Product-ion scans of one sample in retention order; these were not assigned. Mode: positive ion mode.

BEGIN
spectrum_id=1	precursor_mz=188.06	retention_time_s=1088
|m/z|Intensität|
|---|---|
|66.02|0.14|
|93.01|1.00|
|106.01|0.27|
|169.96|0.15|
|187.96|0.95|
END

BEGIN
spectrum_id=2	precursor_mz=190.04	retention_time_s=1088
|m/z|Intensität|
|---|---|
|130.00|1.00|
END

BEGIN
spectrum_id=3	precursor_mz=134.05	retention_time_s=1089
|m/z|Intensität|
|---|---|
|57.91|1.00|
|64.89|0.65|
|74.90|0.26|
END

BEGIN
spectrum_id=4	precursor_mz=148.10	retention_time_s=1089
|m/z|Intensität|
|---|---|
|62.90|0.24|
|77.00|1.00|
|79.00|0.41|
|131.01|0.70|
|148.04|0.28|
END

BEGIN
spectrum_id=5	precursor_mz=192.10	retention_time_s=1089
|m/z|Intensität|
|---|---|
|65.00|1.00|
END

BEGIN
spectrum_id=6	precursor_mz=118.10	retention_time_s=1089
|m/z|Intensität|
|---|---|
|57.91|0.21|
|58.04|1.00|
|59.90|0.87|
|71.89|0.16|
|118.03|0.76|
END

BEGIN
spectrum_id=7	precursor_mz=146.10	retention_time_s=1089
|m/z|Intensität|
|---|---|
|59.90|1.00|
|60.91|0.47|
|72.90|0.15|
|101.92|0.09|
END

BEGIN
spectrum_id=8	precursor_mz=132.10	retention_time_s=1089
|m/z|Intensität|
|---|---|
|57.90|0.06|
|62.90|1.00|
|83.89|0.07|
|83.96|0.15|
|90.86|0.12|
|98.92|0.36|
|100.90|0.16|
|126.89|0.18|
END

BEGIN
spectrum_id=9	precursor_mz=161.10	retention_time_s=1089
|m/z|Intensität|
|---|---|
|51.00|0.28|
|77.00|0.86|
|84.92|0.82|
|161.02|1.00|
|161.03|0.50|
END

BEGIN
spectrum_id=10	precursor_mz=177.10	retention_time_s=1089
|m/z|Intensität|
|---|---|
|55.90|0.17|
|55.91|0.06|
|65.01|0.18|
|135.86|0.35|
|148.95|0.37|
|177.07|1.00|
END

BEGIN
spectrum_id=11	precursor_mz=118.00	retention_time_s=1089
|m/z|Intensität|
|---|---|
|55.90|0.04|
|57.02|0.15|
|58.04|0.58|
|59.90|0.40|
|61.90|0.08|
|72.90|0.13|
|118.03|1.00|
END

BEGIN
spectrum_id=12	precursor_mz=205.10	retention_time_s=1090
|m/z|Intensität|
|---|---|
|148.95|1.00|
|186.98|0.37|
END

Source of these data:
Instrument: ABI Sciex 5600 TripleTOF
Material: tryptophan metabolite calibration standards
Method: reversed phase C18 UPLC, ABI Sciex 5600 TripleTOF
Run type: standard
Sample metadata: diluted factor: 1; chromatography: Reversed phase; ACQUITY UPLC BEH C18 (100 x 2.1mm,1.7um)
Study: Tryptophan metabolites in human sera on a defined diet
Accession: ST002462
